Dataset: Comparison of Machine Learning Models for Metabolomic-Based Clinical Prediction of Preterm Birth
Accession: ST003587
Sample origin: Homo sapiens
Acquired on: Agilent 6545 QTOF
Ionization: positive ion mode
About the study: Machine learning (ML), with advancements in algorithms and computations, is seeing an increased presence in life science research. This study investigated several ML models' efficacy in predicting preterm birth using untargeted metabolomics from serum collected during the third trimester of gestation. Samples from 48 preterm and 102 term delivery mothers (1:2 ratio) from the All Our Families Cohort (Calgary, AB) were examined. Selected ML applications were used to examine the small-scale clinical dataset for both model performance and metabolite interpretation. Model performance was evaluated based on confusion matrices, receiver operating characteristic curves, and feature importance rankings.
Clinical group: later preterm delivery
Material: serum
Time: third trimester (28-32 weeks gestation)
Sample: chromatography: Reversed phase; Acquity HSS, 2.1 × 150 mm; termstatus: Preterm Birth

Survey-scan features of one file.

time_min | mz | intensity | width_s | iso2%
9.51 | 249.182 | 1.4e3 | 6 | -
9.51 | 239.127 | 7.9e2 | 3 | -
9.51 | 295.188 | 6.7e2 | 14 | -
9.52 | 359.218 | 9.1e2 | 13 | -
9.52 | 368.114 | 8.2e2 | 4 | -
9.52 | 480.825 | 6.7e2 | 14 | -
9.52 | 348.130 | 5.2e2 | 3 | -
9.52 | 317.171 | 1.9e3 | 4 | -
9.52 | 346.132 | 9.2e2 | 3 | -
9.52 | 311.198 | 6.0e2 | 4 | -
9.52 | 502.291 | 5.9e2 | 3 | -
9.52 | 370.112 | 5.2e2 | 4 | -
9.53 | 283.187 | 6.8e2 | 11 | -
9.53 | 233.151 | 6.2e2 | 5 | -
9.53 | 305.171 | 5.7e2 | 5 | -
9.53 | 279.156 | 2.5e3 | 4 | -
9.53 | 483.804 | 1.3e3 | 12 | -
9.53 | 644.401 | 5.0e2 | 15 | -
9.54 | 288.633 | 5.8e2 | 5 | -
9.55 | 307.223 | 4.7e2 | 11 | -
9.56 | 209.153 | 5.6e2 | 4 | -
9.57 | 482.323 | 1.6e3 | 5 | -
9.57 | 461.791 | 1.4e3 | 13 | -
9.57 | 357.278 | 9.6e2 | 3 | -
9.57 | 200.201 | 7.8e2 | 4 | -
9.57 | 260.639 | 5.9e2 | 5 | -
9.58 | 504.304 | 5.7e2 | 7 | -
9.58 | 461.289 | 3.2e3 | 12 | -
9.58 | 291.647 | 1.2e3 | 5 | -
9.58 | 622.419 | 8.7e2 | 11 | -
9.59 | 566.320 | 1.2e3 | 5 | -
9.59 | 299.182 | 6.6e2 | 4 | -
9.60 | 347.160 | 1.3e3 | 4 | -
9.62 | 622.389 | 8.6e2 | 12 | -
9.62 | 271.137 | 4.6e2 | 2 | -
9.62 | 458.811 | 8.2e2 | 11 | -
9.62 | 347.180 | 7.5e2 | 3 | -
9.62 | 333.166 | 5.4e2 | 4 | -
9.62 | 450.298 | 4.7e2 | 12 | -
9.63 | 245.152 | 4.6e2 | 4 | -
9.63 | 319.224 | 4.6e2 | 12 | -
9.63 | 313.096 | 1.1e3 | 4 | -
9.63 | 600.375 | 1.1e3 | 11 | -
9.63 | 481.275 | 6.6e2 | 3 | -
9.63 | 622.890 | 5.3e2 | 11 | -
9.63 | 547.283 | 4.5e2 | 2 | -
9.64 | 311.126 | 9.6e2 | 3 | -
9.64 | 252.127 | 5.8e2 | 4 | -
9.64 | 500.273 | 2.1e3 | 3 | -
9.64 | 258.623 | 1.7e3 | 3 | -
9.64 | 157.083 | 9.7e2 | 100 | -
9.64 | 439.235 | 7.0e2 | 3 | -
9.64 | 548.274 | 5.7e2 | 2 | -
9.65 | 577.391 | 3.2e3 | 9 | -
9.65 | 259.128 | 8.0e2 | 4 | -
9.65 | 285.101 | 7.4e2 | 3 | -
9.65 | 335.218 | 7.3e2 | 3 | -
9.65 | 211.100 | 5.8e2 | 4 | -
9.65 | 428.285 | 5.1e2 | 11 | -
9.65 | 258.144 | 5.1e2 | 3 | -
9.65 | 439.778 | 1.6e3 | 11 | -
9.66 | 524.273 | 1.2e3 | 3 | -
9.66 | 436.799 | 6.8e2 | 12 | -
9.67 | 600.877 | 6.8e2 | 14 | -
9.68 | 270.623 | 1.3e3 | 3 | -
9.68 | 284.331 | 7.3e2 | 10 | -
9.68 | 271.133 | 5.0e2 | 3 | -
9.69 | 578.363 | 1.4e3 | 13 | -
9.69 | 578.392 | 9.8e2 | 9 | -
9.69 | 411.197 | 5.4e2 | 3 | -
9.69 | 271.168 | 4.7e2 | 3 | -
9.69 | 294.205 | 1.2e3 | 3 | -
9.70 | 140.068 | 2.0e3 | 8 | -
9.70 | 303.646 | 5.7e2 | 5 | -
9.71 | 651.427 | 6.6e2 | 4 | -
9.71 | 853.528 | 4.4e2 | 2 | -
9.71 | 568.336 | 3.1e3 | 4 | -
9.71 | 627.298 | 2.9e3 | 4 | -
9.71 | 590.320 | 2.6e3 | 3 | -
9.71 | 287.130 | 1.2e3 | 5 | -
9.71 | 287.632 | 1.0e3 | 6 | -
9.71 | 271.658 | 6.9e2 | 6 | -
9.71 | 619.255 | 6.1e2 | 6 | -
9.71 | 546.795 | 4.9e2 | 4 | -
9.72 | 610.307 | 3.2e3 | 4 | -
9.72 | 289.631 | 1.5e3 | 4 | -
9.72 | 607.401 | 1.1e3 | 4 | -
9.72 | 548.298 | 7.3e2 | 4 | -
9.72 | 558.292 | 6.4e2 | 4 | 55
9.72 | 855.563 | 6.4e2 | 11 | -
9.72 | 325.670 | 4.9e2 | 6 | -
9.73 | 288.633 | 2.9e3 | 6 | -
9.73 | 604.290 | 1.4e3 | 6 | -
9.73 | 801.986 | 1.4e3 | 3 | -
9.73 | 621.280 | 9.6e2 | 7 | -
9.73 | 798.977 | 5.3e2 | 3 | -
9.73 | 628.299 | 8.5e2 | 5 | -
9.73 | 844.475 | 4.9e2 | 2 | -
9.74 | 563.374 | 1.9e3 | 4 | -
9.74 | 813.986 | 6.0e2 | 2 | -
9.74 | 300.633 | 6.0e2 | 5 | -
9.74 | 550.301 | 5.6e2 | 4 | -
9.74 | 514.393 | 4.8e2 | 4 | -
9.75 | 417.263 | 3.1e3 | 13 | -
9.75 | 519.349 | 3.1e3 | 4 | -
9.75 | 453.244 | 2.7e3 | 4 | -
9.75 | 551.311 | 1.5e3 | 4 | -
9.75 | 634.307 | 4.7e2 | 3 | -
9.75 | 811.537 | 1.0e3 | 11 | -
9.75 | 651.298 | 5.1e2 | 4 | -
9.76 | 341.207 | 7.8e2 | 7 | -
9.76 | 470.367 | 6.4e2 | 4 | -
9.76 | 553.871 | 5.7e2 | 13 | -
9.76 | 426.341 | 5.6e2 | 4 | -
9.78 | 379.171 | 1.2e3 | 5 | -
9.78 | 219.196 | 2.4e3 | 4 | -
9.78 | 236.222 | 1.1e3 | 3 | -
9.78 | 314.341 | 4.9e2 | 10 | -
9.79 | 556.851 | 1.2e3 | 12 | -
9.79 | 414.785 | 5.3e2 | 13 | -
9.80 | 149.023 | 7.4e2 | 4 | -
9.80 | 327.213 | 6.7e2 | 4 | -
9.80 | 411.270 | 1.9e3 | 3 | -
9.80 | 363.176 | 6.4e2 | 6 | -
9.80 | 495.254 | 5.4e2 | 4 | -
9.81 | 533.365 | 2.5e3 | 9 | -
9.81 | 454.291 | 1.7e3 | 4 | -
9.81 | 417.765 | 1.2e3 | 12 | -
9.81 | 476.273 | 5.9e2 | 3 | -
9.82 | 556.349 | 2.0e3 | 12 | -
9.82 | 438.195 | 4.4e2 | 9 | -
9.82 | 347.160 | 1.3e3 | 5 | -
9.84 | 202.591 | 1.4e3 | 4 | -
9.84 | 437.192 | 1.3e3 | 8 | -
9.84 | 391.163 | 1.2e3 | 3 | -
9.84 | 179.588 | 5.8e2 | 3 | -
9.84 | 223.104 | 5.2e2 | 3 | -
9.84 | 347.181 | 1.3e3 | 5 | -
9.84 | 307.187 | 7.5e2 | 3 | -
9.84 | 295.165 | 5.4e2 | 4 | -
9.85 | 534.336 | 2.7e3 | 12 | -
9.85 | 395.250 | 2.6e3 | 10 | -
9.85 | 767.511 | 1.6e3 | 11 | -
9.86 | 311.197 | 1.2e3 | 3 | -
9.86 | 379.208 | 8.8e2 | 4 | -
9.86 | 263.198 | 6.6e2 | 7 | -
9.86 | 534.838 | 1.5e3 | 12 | -
9.86 | 531.858 | 7.4e2 | 12 | -
9.87 | 372.346 | 7.0e2 | 6 | -
9.87 | 395.752 | 1.0e3 | 11 | -
9.88 | 510.347 | 5.7e2 | 12 | -
9.89 | 397.233 | 4.7e2 | 3 | -
9.90 | 271.188 | 1.6e3 | 4 | -
9.90 | 339.213 | 1.6e3 | 3 | -
9.90 | 501.332 | 4.8e2 | 12 | -
9.90 | 434.224 | 7.1e2 | 3 | -
9.90 | 673.422 | 5.0e2 | 13 | -
9.91 | 240.099 | 4.4e2 | 4 | -
9.91 | 297.146 | 5.9e2 | 6 | -
9.91 | 251.125 | 5.5e2 | 6 | -
9.91 | 580.290 | 4.8e2 | 4 | -
9.92 | 365.192 | 5.0e2 | 4 | -
9.93 | 651.409 | 7.3e2 | 12 | -
9.93 | 513.326 | 7.1e2 | 13 | -
9.94 | 373.237 | 7.0e2 | 11 | -
9.94 | 317.208 | 5.7e2 | 12 | -
9.94 | 723.485 | 2.6e3 | 10 | -
9.94 | 315.194 | 1.2e3 | 4 | -
9.96 | 310.156 | 1.9e3 | 4 | 33
9.96 | 489.338 | 1.7e3 | 8 | -
9.96 | 185.588 | 1.7e3 | 4 | -
9.96 | 142.976 | 1.2e3 | 21 | -
9.96 | 194.593 | 1.0e3 | 3 | -
9.96 | 509.845 | 8.9e2 | 13 | -
9.96 | 724.488 | 8.7e2 | 11 | -
9.97 | 299.161 | 2.3e3 | 3 | -
9.97 | 546.354 | 1.1e3 | 4 | -
9.97 | 393.157 | 9.7e2 | 3 | -
9.97 | 161.096 | 8.8e2 | 4 | -
9.97 | 421.745 | 6.6e2 | 3 | -
9.97 | 294.206 | 4.9e2 | 3 | -
9.97 | 249.183 | 1.2e3 | 8 | -
9.97 | 215.107 | 1.1e3 | 3 | -
9.97 | 332.221 | 5.7e2 | 4 | -
9.97 | 449.148 | 4.7e2 | 3 | -
9.98 | 370.257 | 1.1e3 | 4 | -
9.98 | 206.101 | 8.7e2 | 4 | -
9.98 | 488.334 | 5.1e2 | 11 | -
9.99 | 479.319 | 5.9e2 | 13 | -
9.99 | 651.911 | 5.9e2 | 13 | -
9.99 | 293.203 | 4.6e2 | 4 | -
10.00 | 91.007 | 9.9e2 | 98 | -
10.00 | 487.832 | 9.7e2 | 11 | -
10.01 | 305.208 | 5.6e2 | 19 | -
10.01 | 629.898 | 8.0e2 | 10 | -
10.02 | 331.187 | 2.6e3 | 7 | -
10.03 | 498.255 | 5.2e2 | 4 | -
10.03 | 246.623 | 2.2e3 | 4 | -
10.03 | 539.317 | 1.1e3 | 5 | -
10.04 | 313.234 | 8.0e2 | 8 | -
